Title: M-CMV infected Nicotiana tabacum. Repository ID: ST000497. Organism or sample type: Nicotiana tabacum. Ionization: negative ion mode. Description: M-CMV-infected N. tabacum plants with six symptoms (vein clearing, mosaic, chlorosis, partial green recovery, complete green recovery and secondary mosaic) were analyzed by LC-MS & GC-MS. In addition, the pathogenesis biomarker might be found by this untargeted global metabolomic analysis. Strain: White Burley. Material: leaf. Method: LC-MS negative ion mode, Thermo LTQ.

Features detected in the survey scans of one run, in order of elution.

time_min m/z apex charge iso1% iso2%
4.22 645.4 6.0e2 - - -
4.23 467.3 3.1e3 1 30 -
4.23 120.1 1.1e3 - - -
4.23 469.4 1.1e3 - - -
4.23 648.9 8.0e2 - - -
4.23 319.5 6.8e2 - - -
4.24 819.4 4.2e3 1 51 -
4.24 421.3 1.0e3 - - -
4.24 644.9 9.5e2 - - -
4.24 333.3 6.7e2 - - -
4.25 833.3 3.2e3 - - -
4.25 433.2 1.7e3 1 37 -
4.25 236.1 1.3e3 - - -
4.25 395.1 1.1e3 - - -
4.25 625.6 6.1e2 - - -
4.26 416.4 7.0e2 - - -
4.26 668.9 6.5e2 - - -
4.26 807.4 3.3e3 - - -
4.26 325.3 1.6e3 - - -
4.26 315.0 1.1e3 - - -
4.26 419.0 6.8e2 - - -
4.26 278.3 6.4e2 - - -
4.27 825.4 1.5e3 - - -
4.27 314.6 1.1e3 - - -
4.27 335.5 8.5e2 - - -
4.27 350.8 6.7e2 - - -
4.27 326.3 6.0e2 - - -
4.28 834.4 2.2e3 - - -
4.29 551.1 2.0e3 - - -
4.29 771.7 8.5e2 - - -
4.29 417.3 8.4e2 - - -
4.29 456.5 7.7e2 - - -
4.29 640.5 6.7e2 - - -
4.29 684.4 6.4e2 - - -
4.30 541.4 1.7e3 1 46 -
4.30 808.4 1.5e3 1 60 -
4.30 451.3 1.3e3 1 48 -
4.30 623.3 6.6e2 - - -
4.30 712.9 6.1e2 - - -
4.31 321.2 2.4e3 1 23 -
4.31 389.2 2.2e3 1 40 -
4.31 435.3 1.7e3 - - -
4.31 770.8 1.0e3 - - -
4.31 409.3 9.8e2 - - -
4.31 402.5 8.6e2 - - -
4.31 695.3 8.3e2 - - -
4.31 286.9 7.9e2 - - -
4.31 483.3 7.2e2 - - -
4.31 450.5 7.1e2 - - -
4.31 349.2 2.2e3 - - -
4.31 815.6 1.1e3 - - -
4.31 714.9 1.0e3 - - -
4.31 334.7 9.4e2 - - -
4.31 567.2 8.0e2 - - -
4.31 683.5 6.5e2 - - -
4.31 602.4 6.0e2 - - -
4.32 339.2 1.3e3 - - -
4.32 577.4 8.0e2 1 39 -
4.32 716.2 8.0e2 - - -
4.32 670.5 7.2e2 - - -
4.32 579.4 6.6e2 - - -
4.32 594.5 6.4e2 - - -
4.32 515.3 6.0e2 - - -
4.33 669.4 9.2e2 - - -
4.33 224.1 7.7e2 - - -
4.33 643.5 7.2e2 - - -
4.34 465.3 8.5e2 - - -
4.34 791.4 8.3e2 - - -
4.34 308.7 6.2e2 - - -
4.35 383.0 2.5e3 1 34 -
4.35 373.3 1.9e3 - - -
4.35 449.3 1.3e3 - - -
4.35 471.2 1.1e3 - - -
4.35 96.1 9.2e2 - - -
4.35 585.3 8.7e2 - - -
4.35 222.2 6.1e2 - - -
4.36 687.4 1.4e3 1 45 -
4.36 398.4 7.9e2 - - -
4.36 86.1 1.1e3 - - -
4.37 371.2 4.1e3 1 26 -
4.37 435.4 2.7e3 1 31 -
4.37 819.4 2.7e3 - - -
4.37 817.5 8.0e2 - - -
4.37 818.6 7.1e2 - - -
4.38 761.4 2.1e3 1 39 -
4.38 662.3 6.5e2 - - -
4.38 368.3 6.4e2 - - -
4.39 399.3 3.6e3 1 22 -
4.39 659.1 2.9e3 - - -
4.39 681.4 1.1e3 - - -
4.39 280.5 9.7e2 - - -
4.39 443.4 9.5e2 - - -
4.39 624.7 6.9e2 - - -
4.39 668.6 6.6e2 - - -
4.39 731.1 6.4e2 - - -
4.39 685.3 6.4e2 - - -
4.39 764.6 6.2e2 - - -
4.40 413.1 4.0e3 1 23 -
4.40 351.3 3.8e3 - - -
4.40 365.1 2.7e3 - - -
4.40 846.5 1.9e3 - - -
4.40 367.2 1.5e3 - - -
4.40 392.2 8.7e2 - - -
4.40 658.2 8.5e2 - - -
4.40 535.3 3.5e3 1 30 -
4.40 521.4 3.2e3 1 42 14
4.40 383.4 8.1e2 - - -
4.40 642.6 8.0e2 - - -
4.40 591.4 6.8e2 - - -
4.41 425.4 3.8e3 1 27 12
4.41 618.5 3.2e3 - - -
4.41 847.4 3.2e3 1 47 -
4.41 409.3 2.7e3 - - -
4.41 669.6 2.0e3 - - -
4.41 410.5 1.3e3 - - -
4.41 237.1 1.1e3 - - -
4.41 534.5 1.1e3 - - -
4.41 571.3 9.9e2 - - -
4.41 405.3 8.7e2 - - -
4.41 431.3 6.3e2 - - -
4.42 402.0 4.3e3 1 25 -
4.42 841.3 2.3e3 1 41 -
4.42 454.4 2.0e3 1 41 -
4.42 863.3 1.6e3 1 67 -
4.42 499.5 1.6e3 - - -
4.42 381.2 1.4e3 - - -
4.42 317.3 1.3e3 - - -
4.42 142.2 1.2e3 - - -
4.42 489.3 1.2e3 - - -
4.42 891.4 1.1e3 - - -
4.42 540.7 9.3e2 - - -
4.42 206.3 9.0e2 - - -
4.42 589.0 8.1e2 - - -
4.42 501.6 7.9e2 - - -
4.42 495.3 7.8e2 - - -
4.42 371.5 7.7e2 - - -
4.42 885.3 7.4e2 - - -
4.42 919.4 6.4e2 - - -
4.42 674.7 6.2e2 - - -
4.43 465.4 1.8e3 - - -
4.43 301.2 1.7e3 - - -
4.43 869.4 1.5e3 1 38 -
4.43 569.2 1.4e3 - - -
4.43 763.6 8.8e2 - - -
4.44 517.4 2.3e3 1 39 -
4.44 715.2 1.1e3 - - -
4.44 363.3 1.0e3 - - -
4.44 362.3 2.3e3 - - -
4.44 361.3 1.3e3 - - -
4.44 391.2 8.4e2 - - -
4.44 707.4 7.8e2 - - -
4.44 417.1 6.9e2 - - -
4.44 609.3 6.2e2 - - -
4.45 437.2 1.7e3 1 41 -
4.45 305.2 1.5e3 - - -
4.45 389.2 1.5e3 - - -
4.45 377.3 1.1e3 - - -
4.45 364.7 1.1e3 - - -
4.45 681.7 6.4e2 - - -
4.45 708.0 6.3e2 - - -
4.45 689.2 6.0e2 - - -
4.46 482.9 4.1e3 1 30 15
4.46 440.4 1.5e3 - - -
4.46 439.2 1.1e3 - - -
4.46 482.1 9.6e2 - - -
4.46 523.3 6.9e2 - - -
4.47 532.5 2.1e3 - - -
4.47 533.2 1.9e3 - - -
4.47 395.3 1.5e3 1 41 -
4.47 390.4 6.5e2 - - -
4.47 196.1 6.4e2 - - -
4.47 675.5 6.1e2 - - -
4.47 286.6 6.0e2 - - -
4.47 384.5 6.0e2 - - -
4.48 307.2 4.2e3 1 27 -
4.48 127.0 2.5e3 - - -
4.48 313.3 1.1e3 - - -
4.48 493.2 1.1e3 - - -
4.48 571.0 8.0e2 - - -
4.48 725.4 7.4e2 - - -
4.48 631.3 7.4e2 - - -
4.48 630.2 7.1e2 - - -
4.48 629.0 7.1e2 - - -
4.48 306.4 6.5e2 - - -
4.48 557.5 6.1e2 - - -
4.48 397.2 1.0e3 - - -
4.48 886.5 8.4e2 1 35 -
4.48 460.4 6.9e2 - - -
4.48 622.7 6.2e2 - - -
4.49 144.2 2.7e3 - - -
4.49 96.3 2.1e3 - - -
4.49 499.1 1.7e3 1 35 -
4.49 264.9 1.4e3 - - -
4.49 501.3 9.0e2 - - -
4.49 571.5 7.4e2 - - -
4.49 478.5 6.7e2 - - -
4.50 851.5 2.8e3 - - -
4.50 372.9 1.4e3 - - -
4.50 520.5 1.2e3 - - -
4.50 537.3 1.1e3 - - -
4.50 518.8 9.3e2 - - -
4.50 801.3 9.3e2 - - -
4.50 477.4 8.7e2 - - -
4.50 348.7 7.9e2 - - -
4.50 464.4 7.4e2 - - -
4.50 853.5 6.8e2 - - -
4.50 497.4 6.5e2 - - -
4.51 291.2 9.2e2 - - -
4.51 449.4 9.2e2 - - -
4.51 252.1 7.9e2 - - -
4.51 377.1 7.1e2 - - -
4.51 546.5 6.7e2 - - -
4.51 287.1 6.1e2 - - -
4.52 375.4 1.3e3 - - -
4.52 388.8 1.0e3 - - -
4.52 264.3 9.8e2 - - -
4.52 654.4 7.5e2 - - -
4.52 387.0 6.9e2 - - -
4.53 409.3 4.3e3 1 21 -
4.53 111.1 2.0e3 - - -
4.53 738.6 8.0e2 - - -
4.53 547.3 6.8e2 - - -
4.53 375.2 8.8e2 - - -
4.53 587.3 6.9e2 - - -
4.53 412.6 6.2e2 - - -
4.54 373.3 1.6e3 - - -
4.55 325.3 3.9e3 1 22 -
4.55 519.4 3.1e3 - - -
4.55 361.2 1.4e3 - - -
4.55 178.2 1.4e3 - - -
4.55 481.4 1.2e3 - - -
4.55 324.5 6.9e2 - - -
4.55 559.0 6.8e2 - - -
4.55 328.3 6.7e2 - - -
4.55 681.3 6.0e2 - - -
4.56 323.2 1.3e3 - - -
4.56 479.4 7.2e2 - - -
4.56 607.3 6.5e2 - - -
4.56 555.5 6.3e2 - - -
4.57 386.8 8.8e2 - - -
4.57 482.5 8.5e2 - - -
4.57 335.0 8.0e2 - - -
4.57 483.2 1.3e3 - - -
4.57 370.6 1.1e3 - - -
4.57 609.6 6.8e2 - - -
4.57 390.8 6.0e2 - - -
4.58 965.3 3.6e3 1 54 -
4.58 453.3 1.9e3 - - -
4.58 400.9 1.7e3 - - -
4.58 385.2 1.5e3 - - -
4.58 541.4 8.9e2 - - -
4.58 588.6 8.5e2 - - -
4.58 425.0 7.1e2 - - -
4.58 987.2 6.7e2 - - -
4.58 665.7 6.4e2 - - -
4.59 254.6 2.5e3 - - -
4.59 307.3 2.0e3 - - -
4.59 305.2 1.5e3 - - -
4.59 777.3 1.4e3 - - -
4.59 589.4 1.0e3 - - -
4.59 629.2 7.8e2 - - -
4.59 363.3 7.0e2 - - -
4.60 415.3 7.8e2 - - -
4.60 689.4 6.9e2 - - -
4.60 364.5 6.6e2 - - -
4.61 86.3 1.3e3 - - -
4.61 236.3 7.4e2 - - -
4.62 583.1 2.9e3 1 34 -
4.62 539.4 2.4e3 1 35 -
4.62 617.2 1.7e3 1 52 -
4.62 359.3 8.7e2 - - -
4.62 753.2 7.6e2 - - -
4.62 291.2 7.3e2 - - -
4.62 687.4 6.0e2 - - -
4.62 433.3 2.0e3 1 29 -
4.62 197.1 1.7e3 - - -
4.62 578.5 1.6e3 - - -
4.62 605.3 8.2e2 - - -
4.62 601.3 8.1e2 - - -
4.63 250.4 2.0e3 - - -
4.63 355.3 1.7e3 - - -
4.63 367.4 7.1e2 - - -
4.63 642.4 6.4e2 - - -
4.63 552.9 6.0e2 - - -
4.64 289.0 1.1e3 - - -
4.64 500.5 1.0e3 - - -
4.64 402.8 8.9e2 - - -
4.64 515.0 6.4e2 - - -
4.65 705.2 1.6e3 1 42 -
4.65 361.3 1.4e3 1 37 -
4.65 437.1 1.2e3 - - -
4.65 595.5 1.1e3 - - -
4.65 405.2 1.1e3 - - -
4.65 384.8 7.1e2 - - -
4.65 564.9 6.4e2 - - -
4.65 351.4 6.2e2 - - -
4.66 323.2 3.3e3 - - -
4.66 174.2 2.9e3 - - -
4.66 421.2 9.2e2 - - -
4.66 480.4 8.0e2 - - -
4.66 639.5 7.7e2 1 66 -
4.66 662.5 7.1e2 - - -
4.66 649.2 6.9e2 - - -
4.66 618.9 6.8e2 - - -
4.66 835.6 6.4e2 - - -
4.66 484.5 6.3e2 - - -
4.66 438.3 6.2e2 - - -
4.67 747.5 3.9e3 1 66 16
4.67 393.0 1.9e3 1 31 -
4.67 451.1 1.0e3 - - -
4.67 641.4 9.3e2 - - -
4.67 369.3 1.9e3 - - -
4.67 573.3 1.4e3 - - -
4.67 574.6 9.2e2 - - -
4.67 286.9 7.7e2 - - -
4.67 298.3 7.7e2 - - -
4.67 769.3 7.4e2 - - -
4.67 321.1 7.0e2 - - -
4.67 282.4 6.5e2 - - -
4.67 576.5 6.3e2 - - -
4.67 432.5 6.2e2 - - -
4.67 696.7 6.0e2 - - -
4.68 699.1 1.1e3 - - -
4.68 577.5 1.0e3 - - -
4.68 319.5 7.8e2 - - -
4.68 463.3 7.3e2 - - -
4.68 217.1 6.9e2 - - -
4.68 629.3 6.3e2 - - -
4.69 209.1 1.5e3 - - -
4.69 272.9 1.3e3 - - -
4.69 265.0 1.2e3 - - -
4.69 351.1 9.1e2 - - -
4.69 604.9 9.0e2 - - -
4.69 348.6 7.9e2 - - -
4.69 563.3 7.3e2 - - -
4.69 727.5 7.0e2 - - -
4.69 240.1 6.4e2 - - -
4.70 665.5 2.8e3 1 43 -
4.70 311.2 2.0e3 - - -
4.70 516.3 1.4e3 - - -
4.70 661.4 1.3e3 - - -
4.70 559.4 1.1e3 - - -
4.70 518.3 1.0e3 - - -
4.70 272.4 9.9e2 - - -
4.70 86.2 8.7e2 - - -
4.70 266.7 8.4e2 - - -
4.70 378.4 8.1e2 - - -
4.70 558.4 6.9e2 - - -
4.71 489.3 1.9e3 1 38 -
4.71 357.3 1.6e3 1 38 -
4.71 395.3 1.4e3 - - -
4.71 475.3 9.0e2 - - -
4.71 491.3 8.8e2 - - -
4.71 808.3 6.2e2 - - -
4.71 188.1 1.3e3 - - -
4.71 537.1 1.1e3 1 50 -
4.71 714.3 1.1e3 - - -
4.71 833.1 1.0e3 - - -
4.71 878.3 8.7e2 1 65 -
4.71 419.2 8.4e2 - - -
4.71 264.2 8.1e2 - - -
4.71 880.4 7.8e2 - - -
4.71 607.4 7.3e2 - - -
4.71 565.4 6.7e2 - - -
4.72 187.1 4.4e3 - - -
4.72 599.4 3.0e3 1 39 -
4.72 499.3 1.8e3 - - -
4.72 597.5 1.3e3 - - -
4.72 665.1 1.1e3 - - -
4.72 598.6 9.6e2 - - -
4.72 476.4 7.0e2 - - -
4.72 349.3 7.0e2 - - -
4.72 743.4 6.4e2 - - -
4.73 715.1 3.4e3 - - -
4.73 683.4 2.4e3 1 40 -
4.73 301.1 1.3e3 - - -
4.73 646.5 9.6e2 - - -
4.73 334.6 8.4e2 - - -
4.73 742.2 8.0e2 - - -
4.73 817.4 7.9e2 - - -
4.73 367.2 7.7e2 - - -
4.73 606.8 7.6e2 - - -
4.73 652.3 6.3e2 - - -
4.74 341.3 2.1e3 - - -
4.74 631.3 1.2e3 - - -
4.74 522.5 1.0e3 - - -
4.74 212.1 9.3e2 - - -
4.74 262.3 8.4e2 - - -
4.74 473.3 8.2e2 - - -
4.74 636.1 8.1e2 - - -
4.74 602.8 7.3e2 - - -
4.74 391.1 7.3e2 - - -
4.74 396.3 6.3e2 - - -
4.75 270.3 3.3e3 - - -
4.75 567.4 1.8e3 1 52 -
4.75 356.4 1.6e3 - - -
4.75 586.2 1.4e3 - - -
4.75 480.2 1.2e3 - - -
4.75 399.2 1.0e3 - - -
4.75 723.4 1.0e3 1 62 -
